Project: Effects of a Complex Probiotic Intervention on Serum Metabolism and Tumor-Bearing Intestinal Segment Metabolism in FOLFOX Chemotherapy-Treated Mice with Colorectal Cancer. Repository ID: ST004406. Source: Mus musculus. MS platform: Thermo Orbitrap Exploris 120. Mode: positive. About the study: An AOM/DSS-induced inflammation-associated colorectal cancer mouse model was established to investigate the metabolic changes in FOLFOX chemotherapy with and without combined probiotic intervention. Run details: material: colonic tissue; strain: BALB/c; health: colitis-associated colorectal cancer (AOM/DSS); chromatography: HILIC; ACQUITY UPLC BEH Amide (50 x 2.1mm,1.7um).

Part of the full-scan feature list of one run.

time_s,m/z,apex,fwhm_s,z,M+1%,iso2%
271,373.232,2.7e5,3,-,-,-
272,299.970,3.4e5,7,-,-,-
272,350.066,3.8e6,6,1,11,-
272,605.309,7.7e5,4,2,69,-
272,174.112,6.7e5,9,-,-,-
272,368.077,6.3e5,7,-,-,-
272,392.113,5.8e5,7,-,-,-
272,388.160,3.6e5,11,-,-,-
272,374.103,3.4e5,5,-,-,-
272,1019.120,3.4e5,5,-,-,-
272,294.072,3.3e5,7,-,-,-
272,1018.975,2.6e5,7,-,-,-
273,464.081,1.2e6,3,1,13,-
273,840.912,5.1e5,3,-,-,-
273,536.778,4.4e5,3,2,40,-
273,1019.262,3.2e5,5,-,-,-
273,187.144,3.1e5,6,-,-,-
273,556.137,2.6e5,3,-,-,-
274,754.179,1.2e6,3,1,26,15
274,307.083,8.4e5,3,2,27,-
274,669.079,7.5e5,3,1,29,47
274,582.164,6.8e5,3,-,-,-
274,173.128,4.8e5,7,-,-,-
274,389.105,4.2e5,9,-,-,-
274,387.089,4.1e5,8,1,16,-
274,472.609,3.5e5,3,3,88,-
274,329.093,2.6e5,7,-,-,-
274,635.141,1.7e6,4,1,26,-
274,651.115,5.6e5,3,-,-,-
275,463.587,1.1e6,3,-,-,-
275,601.334,5.6e5,7,1,43,-
275,378.230,4.2e5,5,2,33,-
275,833.434,3.6e5,3,-,-,-
276,415.135,8.4e5,5,-,-,-
276,671.043,2.6e5,3,-,-,-
276,455.155,1.5e6,5,-,-,-
276,325.092,1.4e6,5,-,-,-
276,724.405,1.1e6,3,3,73,-
276,796.225,7.1e5,5,1,41,-
276,234.087,5.7e5,4,-,-,-
276,338.112,2.7e5,3,-,-,-
276,606.135,2.6e5,5,-,-,-
277,698.387,2.7e5,10,-,-,-
278,394.087,5.7e5,4,-,-,-
278,550.205,5.5e5,3,-,-,-
278,1045.532,5.2e5,3,2,113,-
278,1010.011,3.8e5,4,-,-,-
278,507.072,3.7e5,6,-,-,-
278,587.038,3.5e5,5,-,-,-
278,405.095,3.5e5,5,-,-,-
278,286.087,3.4e6,9,1,8,5
278,222.029,3.0e6,9,-,-,-
278,888.125,2.0e6,2,-,-,-
278,125.000,1.7e6,7,-,-,-
278,487.098,1.6e6,6,1,14,-
278,427.108,1.4e6,5,1,22,-
278,863.776,1.1e6,3,3,107,-
278,98.985,1.1e6,5,-,-,-
278,389.121,1.0e6,6,-,-,-
278,347.074,1.0e6,8,-,-,-
278,352.064,4.0e5,12,-,-,-
278,898.454,3.7e5,3,-,-,-
278,421.983,3.3e5,9,-,-,-
278,503.071,3.1e5,5,-,-,-
278,456.159,2.7e5,5,-,-,-
279,342.017,2.0e6,9,-,-,-
279,887.456,1.3e6,4,-,-,-
279,366.053,7.7e5,8,-,-,-
279,304.098,5.8e5,8,-,-,-
279,585.073,5.7e5,7,-,-,-
279,499.973,4.8e5,9,-,-,-
279,1041.545,4.5e5,3,-,-,-
279,198.088,4.2e5,7,-,-,-
279,601.048,3.3e5,4,-,-,-
280,304.032,9.4e5,10,-,-,-
280,86.096,7.7e5,11,-,-,-
280,1041.883,4.2e5,3,-,-,-
280,528.144,2.9e5,4,-,-,-
280,393.235,3.8e5,3,-,-,-
281,263.053,1.8e6,7,-,-,-
281,345.078,1.8e6,6,-,-,-
281,184.056,1.6e6,9,-,-,-
281,184.093,1.2e6,9,-,-,-
281,326.014,7.2e5,12,-,-,-
281,516.268,2.8e5,7,-,-,-
282,363.999,4.1e5,11,-,-,-
282,375.224,8.4e5,3,-,-,-
282,341.988,3.5e5,11,-,-,-
282,184.029,2.6e5,3,-,-,-
283,478.769,1.8e6,5,2,52,-
283,340.028,1.5e6,14,1,13,-
283,443.965,3.2e5,11,-,-,-
283,515.932,3.0e5,5,-,-,-
283,521.969,2.9e5,10,-,-,-
283,334.053,2.7e5,14,-,-,-
284,332.686,3.7e5,3,-,-,-
286,451.240,5.9e5,5,3,77,-
286,413.256,3.7e5,4,2,44,-
286,300.682,1.5e6,3,2,31,-
286,673.299,6.2e5,3,2,81,-
286,358.185,5.6e5,5,-,-,-
286,664.786,4.8e5,3,2,79,-
287,480.777,1.0e6,3,2,39,-
287,663.028,5.0e5,2,-,-,-
287,243.170,4.2e5,4,-,-,-
288,328.695,1.4e6,3,2,33,-
288,197.101,6.9e5,9,-,-,-
288,295.078,2.8e5,9,-,-,-
289,147.076,1.4e6,31,-,-,-
290,120.102,2.2e6,27,1,6,-
290,305.186,3.2e5,25,-,-,-
291,158.092,2.4e6,12,-,-,-
291,189.134,2.1e6,18,1,8,10
291,176.116,1.5e6,14,1,4,-
291,133.097,9.9e5,20,1,8,-
291,110.071,4.6e5,33,-,-,-
291,561.285,3.2e5,3,2,55,-
291,477.281,2.6e5,5,3,68,-
292,301.152,2.0e6,3,1,10,-
292,130.086,1.4e6,10,1,7,-
292,84.081,4.9e5,14,-,-,-
292,169.094,3.3e5,9,-,-,-
293,364.203,8.2e5,3,2,33,-
293,325.160,8.7e5,7,1,14,-
295,116.070,2.1e6,34,-,-,-
295,185.115,4.0e5,7,2,19,-
295,128.070,4.2e5,34,-,-,-
296,151.061,3.5e5,81,-,-,-
296,457.914,3.2e5,3,3,58,-
297,341.218,4.2e5,7,1,17,-
298,161.128,2.4e6,4,1,8,-
298,144.102,2.8e5,5,-,-,-
299,233.642,4.0e5,5,2,21,-
299,260.147,3.1e5,3,-,-,-
299,228.134,3.8e5,5,2,26,-
299,273.653,3.3e5,3,-,-,-
301,214.647,2.9e5,4,2,24,-
302,175.143,6.2e5,9,1,13,-
302,193.132,3.0e5,6,2,25,-
303,140.002,3.6e5,48,-,-,-
303,152.070,4.8e5,40,-,-,-
303,179.128,4.7e5,5,2,16,-
303,208.155,2.8e5,14,-,-,-
304,243.157,1.2e6,4,2,22,-
305,199.131,2.7e5,5,2,19,-
306,226.180,3.6e5,35,-,-,-
306,369.249,3.4e6,6,1,20,2
306,278.881,3.3e5,34,-,-,-
306,185.128,2.6e5,8,-,-,-
307,188.176,3.4e6,37,1,9,-
308,114.066,2.8e6,25,-,-,-
309,74.060,4.5e5,35,-,-,-
309,262.907,3.5e5,35,-,-,-
309,123.055,3.1e5,34,-,-,-
309,288.253,2.8e5,36,1,20,-
310,122.081,1.0e6,40,1,4,-
310,151.625,8.3e5,6,2,15,-
310,148.060,7.2e5,30,1,5,-
310,276.196,4.9e5,31,1,19,-
310,228.196,4.7e5,33,1,17,-
310,83.060,3.6e6,27,-,-,-
310,114.066,2.7e6,30,-,-,-
310,106.086,3.1e5,39,-,-,-
311,125.107,2.9e5,24,-,-,-
311,300.892,2.7e5,21,-,-,-
313,97.076,1.3e6,39,1,5,-
313,111.092,3.5e5,37,-,-,-
314,142.948,6.9e5,32,-,-,-
314,146.980,6.0e5,51,-,-,-
314,137.107,2.9e5,25,-,-,-
315,158.922,4.3e5,32,-,-,-
316,120.081,4.4e5,22,1,8,-
316,220.925,3.8e5,16,-,-,-
316,144.982,1.2e6,46,1,5,-
316,164.930,3.3e5,27,-,-,-
316,180.904,2.8e5,25,-,-,-
317,158.165,2.7e6,43,1,8,-
317,89.107,6.5e5,45,1,5,-
319,72.081,1.1e6,39,1,5,-
322,146.165,3.5e5,22,1,7,-
326,130.159,9.9e5,14,1,9,-
341,114.066,1.4e6,14,-,-,-
345,74.096,2.5e6,6,-,-,-
